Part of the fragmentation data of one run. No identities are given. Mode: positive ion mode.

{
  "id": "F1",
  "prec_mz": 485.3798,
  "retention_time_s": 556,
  "mz_values": [48.967, 116.064, 153.089, 180.951, 201.054, 201.094, 233.160, 250.153, 260.980, 351.324, 353.189, 360.210, 399.203, 485.377],
  "intensity_values": [107, 116, 123, 112, 95, 116, 96, 123, 100, 96, 96, 112, 112, 1000]
}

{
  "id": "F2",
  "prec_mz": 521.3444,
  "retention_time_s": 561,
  "mz_values": [98.990, 151.075, 157.124, 179.068, 184.073, 187.072, 194.865, 206.085, 207.148, 271.121, 349.204, 461.319, 461.403, 521.339],
  "intensity_values": [376, 370, 418, 418, 436, 491, 394, 382, 436, 388, 461, 1000, 430, 648]
}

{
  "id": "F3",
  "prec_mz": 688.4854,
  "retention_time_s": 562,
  "mz_values": [106.966, 120.101, 184.074, 186.125, 200.125, 242.185, 279.126, 445.185, 446.182, 501.248, 557.299, 563.374, 685.435, 686.458],
  "intensity_values": [383, 347, 479, 755, 367, 352, 408, 1000, 373, 806, 582, 444, 362, 729]
}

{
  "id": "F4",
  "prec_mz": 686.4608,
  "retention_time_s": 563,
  "mz_values": [149.061, 157.107, 270.153, 279.122, 280.127, 331.218, 335.187, 436.297, 445.186, 446.189, 501.247, 550.212, 684.453, 686.464],
  "intensity_values": [366, 179, 177, 1000, 221, 169, 371, 182, 871, 485, 214, 174, 174, 216]
}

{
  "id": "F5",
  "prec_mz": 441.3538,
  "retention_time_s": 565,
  "mz_values": [113.096, 125.029, 135.120, 144.963, 179.113, 197.005, 199.083, 221.192, 228.206, 358.352, 371.161, 378.229, 439.254, 441.355],
  "intensity_values": [137, 111, 99, 105, 129, 105, 99, 160, 103, 97, 113, 111, 111, 1000]
}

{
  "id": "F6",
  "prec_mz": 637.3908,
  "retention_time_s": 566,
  "mz_values": [193.087, 211.097, 212.099, 223.141, 231.140, 311.298, 454.779, 455.750, 461.360, 525.262, 576.368, 577.382, 635.375, 637.391],
  "intensity_values": [209, 1000, 159, 194, 128, 183, 154, 130, 150, 229, 189, 209, 234, 910]
}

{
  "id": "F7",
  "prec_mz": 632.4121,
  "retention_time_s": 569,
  "mz_values": [101.065, 130.009, 199.114, 205.094, 209.079, 209.110, 251.092, 388.234, 569.421, 572.390, 575.352, 614.911, 630.397, 632.411],
  "intensity_values": [225, 205, 208, 222, 254, 228, 553, 251, 265, 208, 331, 219, 340, 1000]
}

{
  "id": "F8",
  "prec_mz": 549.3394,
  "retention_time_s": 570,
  "mz_values": [95.087, 139.079, 168.086, 183.067, 201.078, 225.076, 265.145, 265.171, 411.123, 437.206, 438.228, 439.232, 489.315, 549.336],
  "intensity_values": [159, 278, 159, 500, 266, 237, 163, 219, 185, 268, 188, 176, 334, 1000]
}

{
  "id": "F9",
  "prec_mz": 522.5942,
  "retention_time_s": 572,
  "mz_values": [155.016, 184.073, 189.084, 194.194, 245.996, 270.316, 287.003, 339.103, 381.322, 453.915, 471.302, 496.877, 520.573, 522.593],
  "intensity_values": [144, 201, 154, 154, 161, 147, 144, 175, 215, 142, 144, 163, 154, 1000]
}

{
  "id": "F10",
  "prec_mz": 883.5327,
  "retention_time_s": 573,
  "mz_values": [336.141, 339.070, 415.191, 450.748, 461.390, 471.230, 505.166, 527.308, 537.294, 551.351, 553.252, 695.370, 875.545, 883.535],
  "intensity_values": [124, 128, 153, 135, 149, 180, 122, 170, 122, 300, 130, 157, 126, 1000]
}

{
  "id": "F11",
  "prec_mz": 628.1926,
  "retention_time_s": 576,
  "mz_values": [117.092, 219.104, 223.062, 266.143, 281.053, 297.087, 355.071, 356.073, 371.101, 372.105, 373.094, 429.088, 568.416, 569.407],
  "intensity_values": [263, 349, 420, 289, 253, 263, 691, 276, 1000, 417, 278, 253, 629, 347]
}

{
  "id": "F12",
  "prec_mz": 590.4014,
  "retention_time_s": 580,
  "mz_values": [235.025, 295.173, 310.312, 325.163, 327.386, 347.267, 366.161, 367.151, 375.205, 383.206, 478.274, 575.928, 587.525, 590.403],
  "intensity_values": [82, 85, 128, 87, 81, 83, 82, 81, 90, 79, 154, 81, 117, 1000]
}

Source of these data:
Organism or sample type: Mus musculus
Instrument: maXis
Extract: ethanol-water (9:1)
Health: healthy
Method: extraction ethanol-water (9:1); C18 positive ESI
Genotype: germ free
Sex: female
Data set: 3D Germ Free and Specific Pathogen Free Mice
